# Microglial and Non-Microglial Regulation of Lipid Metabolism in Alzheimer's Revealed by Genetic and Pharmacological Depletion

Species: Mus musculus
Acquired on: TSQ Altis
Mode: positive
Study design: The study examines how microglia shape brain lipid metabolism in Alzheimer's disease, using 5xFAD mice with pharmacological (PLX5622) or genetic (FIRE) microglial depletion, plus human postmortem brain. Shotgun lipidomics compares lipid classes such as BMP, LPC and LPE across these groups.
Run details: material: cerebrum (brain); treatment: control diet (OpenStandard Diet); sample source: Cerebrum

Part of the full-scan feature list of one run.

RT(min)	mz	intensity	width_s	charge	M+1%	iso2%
0.03	328.1	5.3e5	4	-	-	-
0.03	329.1	2.4e5	7	-	-	-
0.03	307.2	2.0e5	5	-	-	-
0.03	192.0	1.9e5	4	-	-	-
0.03	486.0	1.1e5	5	-	-	-
0.03	536.2	1.0e5	5	-	-	-
0.03	418.2	9.0e4	4	-	-	-
0.03	324.1	4.9e4	4	-	-	-
0.03	480.1	3.2e4	12	-	-	-
0.05	279.1	1.9e6	4	1	12	13
0.05	214.1	9.0e5	4	1	18	-
0.05	425.2	6.7e5	4	-	-	-
0.05	424.2	3.7e5	5	-	-	-
0.05	287.1	3.1e5	5	-	-	-
0.05	278.2	1.7e5	4	-	-	-
0.05	470.9	1.2e5	5	-	-	-
0.05	489.1	1.1e5	4	-	-	-
0.05	436.0	1.0e5	5	-	-	-
0.05	410.0	9.8e4	6	-	-	-
0.05	284.1	9.4e4	5	-	-	-
0.05	585.6	7.1e4	10	-	-	-
0.05	471.7	6.6e4	8	-	-	-
0.06	302.1	9.5e5	4	1	30	-
0.06	517.2	8.1e5	5	-	-	-
0.06	518.3	6.4e5	5	-	-	-
0.06	516.3	4.2e5	5	-	-	-
0.06	519.2	3.6e5	6	-	-	-
0.06	524.3	2.4e5	4	-	-	-
0.06	341.1	2.3e5	4	-	-	-
0.06	340.1	1.8e5	4	-	-	-
0.06	342.2	1.0e5	5	-	-	-
0.06	343.1	8.7e4	11	-	-	-
0.06	591.3	7.9e4	5	-	-	-
0.06	512.3	7.7e4	5	-	-	-
0.06	445.2	5.8e4	10	-	-	-
0.06	431.1	5.6e4	5	-	-	-
0.06	417.3	5.3e4	6	-	-	-
0.06	515.3	5.0e4	5	-	-	-
0.06	398.1	4.3e4	5	-	-	-
0.06	298.1	3.5e4	5	-	-	-
0.08	413.2	2.0e5	7	-	-	-
0.08	295.1	1.8e5	4	-	-	-
0.08	246.1	1.8e5	4	-	-	-
0.08	539.2	1.8e5	4	-	-	-
0.08	399.9	1.5e5	7	-	-	-
0.08	469.1	1.5e5	4	1	41	-
0.08	184.0	1.2e5	7	-	-	-
0.08	420.3	4.5e4	10	-	-	-
0.08	486.5	3.4e4	5	-	-	-
0.08	196.0	2.8e4	10	-	-	-
0.08	460.5	2.5e4	7	-	-	-
0.09	217.0	1.1e6	6	1	8	-
0.09	253.0	4.5e5	4	-	-	-
0.09	252.1	1.9e5	4	-	-	-
0.09	440.2	1.2e5	4	-	-	-
0.09	434.2	1.1e5	4	-	-	-
0.09	188.0	1.1e5	5	-	-	-
0.09	565.3	1.0e5	5	-	-	-
0.09	566.3	6.2e4	6	-	-	-
0.09	583.6	4.6e4	4	-	-	-
0.09	555.5	4.1e4	10	-	-	-
0.09	162.0	3.6e4	4	-	-	-
0.09	428.0	3.3e4	5	-	-	-
0.09	475.4	2.6e4	11	-	-	-
0.09	444.0	2.5e4	5	-	-	-
0.11	599.1	1.0e6	4	-	-	-
0.11	388.3	5.0e5	5	1	43	-
0.11	269.1	1.9e5	4	-	-	-
0.11	599.7	1.0e5	4	-	-	-
0.11	270.1	8.5e4	4	-	-	-
0.11	453.2	7.4e4	8	-	-	-
0.11	576.8	6.0e4	7	-	-	-
0.11	550.7	4.4e4	9	-	-	-
0.11	581.6	3.0e4	8	-	-	-
0.11	415.5	2.7e4	9	-	-	-
0.11	396.7	2.4e4	5	-	-	-
0.11	514.5	1.3e4	8	-	-	-
0.12	151.0	3.7e5	4	1	15	-
0.12	150.1	1.4e5	4	-	-	-
0.12	529.2	8.8e4	5	-	-	-
0.12	322.1	8.4e4	9	-	-	-
0.12	292.1	7.2e4	4	-	-	-
0.12	465.8	6.1e4	7	-	-	-
0.12	568.8	4.0e4	8	-	-	-
0.12	514.1	3.1e4	7	-	-	-
0.14	243.0	1.3e6	4	1	18	-
0.14	241.0	1.0e6	4	-	-	-
0.14	242.1	4.5e5	4	-	-	-
0.14	240.1	1.9e5	4	-	-	-
0.14	476.3	1.8e5	4	-	-	-
0.14	407.2	1.6e5	9	-	-	-
0.14	477.3	1.1e5	5	-	-	-
0.14	478.3	6.4e4	5	-	-	-
0.14	494.3	2.9e4	5	-	-	-
0.14	580.0	2.5e4	8	-	-	-
0.14	511.9	1.8e4	5	-	-	-
0.14	461.4	1.7e4	7	-	-	-
0.14	377.7	1.2e4	20	-	-	-
0.15	237.0	6.4e5	4	1	13	-
0.15	525.2	2.9e5	5	-	-	-
0.15	526.3	2.0e5	5	-	-	-
0.15	236.0	1.6e5	4	-	-	-
0.15	524.4	8.9e4	3	-	-	-
0.15	491.1	7.7e4	5	-	-	-
0.15	416.5	4.1e4	10	-	-	-
0.15	569.8	3.1e4	6	-	-	-
0.15	584.7	3.0e4	4	-	-	-
0.15	590.8	2.4e4	5	-	-	-
0.15	422.8	2.2e4	5	-	-	-
0.15	513.8	2.1e4	6	-	-	-
0.15	573.7	1.9e4	5	-	-	-
0.17	375.2	2.8e5	5	-	-	-
0.17	246.1	2.1e5	5	-	-	-
0.17	374.4	1.7e5	4	-	-	-
0.17	450.3	1.5e5	5	-	-	-
0.17	592.9	5.1e4	5	-	-	-
0.17	553.8	5.0e4	10	-	-	-
0.17	423.5	3.6e4	5	-	-	-
0.17	390.3	3.0e4	5	-	-	-
0.17	540.7	2.0e4	5	-	-	-
0.17	498.6	1.8e4	7	-	-	-
0.18	536.5	2.6e4	6	-	-	-
0.18	499.8	1.4e4	7	-	-	-
0.20	495.6	2.6e4	12	-	-	-
0.20	307.9	1.5e4	4	-	-	-
0.20	396.4	1.4e4	3	-	-	-
0.21	437.4	1.7e4	7	-	-	-
0.23	487.9	2.4e4	14	-	-	-
0.23	246.8	2.3e4	8	-	-	-
0.23	563.2	1.8e4	10	-	-	-
0.24	205.3	8.9e3	5	-	-	-
0.26	563.6	3.7e4	8	-	-	-
0.26	392.1	3.4e4	6	-	-	-
0.26	568.4	3.1e4	4	-	-	-
0.26	432.0	2.0e4	5	-	-	-
0.26	501.0	1.8e4	5	-	-	-
0.26	504.0	1.8e4	9	-	-	-
0.26	494.8	1.5e4	9	-	-	-
0.26	400.4	1.5e4	5	-	-	-
0.26	572.6	1.3e4	11	-	-	-
0.26	497.4	1.3e4	3	-	-	-
0.26	296.0	1.3e4	5	-	-	-
0.26	436.1	1.2e4	3	-	-	-
0.26	161.3	3.6e3	6	-	-	-
0.27	407.3	2.8e4	7	-	-	-
0.27	394.9	2.5e4	5	-	-	-
0.27	397.4	2.5e4	5	-	-	-
0.27	426.2	1.4e4	5	-	-	-
0.27	483.8	1.3e4	7	-	-	-
0.27	492.8	1.3e4	5	-	-	-
0.27	570.1	1.3e4	4	-	-	-
0.27	413.7	1.3e4	7	-	-	-
0.29	389.2	4.7e4	5	-	-	-
0.29	442.8	3.4e4	5	-	-	-
0.29	390.1	3.3e4	7	-	-	-
0.29	472.2	2.8e4	7	-	-	-
0.29	442.0	2.7e4	4	-	-	-
0.29	449.2	2.5e4	4	-	-	-
0.29	468.5	2.3e4	4	-	-	-
0.29	384.1	2.3e4	5	-	-	-
0.29	409.1	2.3e4	6	-	-	-
0.29	573.1	2.1e4	5	-	-	-
0.29	571.0	2.1e4	6	-	-	-
0.29	395.6	1.7e4	5	-	-	-
0.29	579.4	1.6e4	5	-	-	-
0.29	520.1	1.5e4	5	-	-	-
0.29	453.9	1.4e4	10	-	-	-
0.29	196.0	1.4e4	5	-	-	-
0.29	536.1	1.4e4	6	-	-	-
0.29	475.7	1.2e4	7	-	-	-
0.29	580.4	1.1e4	11	-	-	-
0.30	157.0	1.9e5	4	-	-	-
0.30	367.1	8.8e4	4	-	-	-
0.30	371.1	7.8e4	5	-	-	-
0.30	370.2	6.4e4	5	-	-	-
0.30	325.2	5.9e4	4	-	-	-
0.30	323.1	4.7e4	6	-	-	-
0.30	423.2	3.7e4	6	-	-	-
0.30	388.3	3.1e4	5	-	-	-
0.30	165.1	3.0e4	5	-	-	-
0.30	218.1	2.5e4	4	-	-	-
0.30	593.2	2.1e4	5	-	-	-
0.30	547.9	1.9e4	5	-	-	-
0.30	503.3	1.7e4	7	-	-	-
0.30	447.3	1.6e4	4	-	-	-
0.30	485.0	1.6e4	5	-	-	-
0.30	457.4	1.4e4	4	-	-	-
0.30	382.2	1.4e4	4	-	-	-
0.30	462.1	1.3e4	5	-	-	-
0.30	431.2	1.2e4	4	-	-	-
0.30	504.5	9.2e3	4	-	-	-
0.30	456.3	8.1e3	8	-	-	-
0.30	573.7	6.8e3	8	-	-	-
0.32	251.1	1.1e5	4	-	-	-
0.32	223.1	1.1e5	4	1	15	-
0.32	249.1	1.1e5	4	-	-	-
0.32	226.0	3.5e4	5	-	-	-
0.32	408.3	2.5e4	5	-	-	-
0.32	566.5	1.8e4	4	-	-	-
0.32	248.2	1.5e4	5	-	-	-
